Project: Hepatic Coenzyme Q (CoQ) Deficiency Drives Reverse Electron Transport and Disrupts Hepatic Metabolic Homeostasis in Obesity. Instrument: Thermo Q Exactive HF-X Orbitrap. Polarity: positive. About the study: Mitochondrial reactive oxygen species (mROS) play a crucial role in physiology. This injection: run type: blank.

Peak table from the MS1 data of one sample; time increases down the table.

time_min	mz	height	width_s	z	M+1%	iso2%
20.86	164.144	7.9e3	13	-	-	-
20.88	116.107	3.2e4	71	-	-	-
20.88	143.118	2.1e4	31	-	-	-
20.88	136.062	1.3e4	17	-	-	-
20.88	429.369	1.3e4	148	-	-	-
20.88	247.907	1.3e4	75	-	-	-
20.88	259.191	1.1e4	12	-	-	-
20.88	385.254	1.0e4	11	-	-	-
20.90	280.974	1.9e4	40	-	-	-
20.90	182.026	1.8e4	11	-	-	-
20.90	255.075	1.0e4	30	-	-	-
20.90	155.143	9.2e3	24	-	-	-
20.90	195.075	7.5e3	8	-	-	-
20.92	421.335	9.1e3	8	-	-	-
20.92	87.092	7.4e3	9	-	-	-
20.95	139.972	1.6e4	8	-	-	-
20.97	245.928	1.2e4	38	-	-	-
20.97	193.144	8.4e3	13	-	-	-
21.00	236.176	1.5e4	39	-	-	-
21.00	260.906	1.5e4	14	-	-	-
21.00	259.939	1.0e4	10	-	-	-
21.00	426.883	9.5e3	38	-	-	-
21.02	169.134	1.0e4	16	-	-	-
21.04	219.112	1.3e4	129	-	-	-
21.04	307.161	1.0e4	24	-	-	-
21.04	172.146	1.0e4	29	-	-	-
21.04	365.872	8.4e3	21	-	-	-
21.07	203.035	3.9e4	17	-	-	-
21.07	189.020	1.6e4	65	-	-	-
21.07	175.083	1.1e4	21	-	-	-
21.07	224.176	9.7e3	11	-	-	-
21.07	121.029	9.3e3	10	-	-	-
21.07	210.160	8.2e3	28	-	-	-
21.09	99.971	2.0e4	98	-	-	-
21.09	139.963	1.7e4	55	-	-	-
21.09	88.113	1.7e4	67	-	-	-
21.09	278.938	1.6e4	74	-	-	-
21.09	138.092	1.5e4	113	-	-	-
21.09	184.145	1.3e4	28	-	-	-
21.09	284.867	1.1e4	47	-	-	-
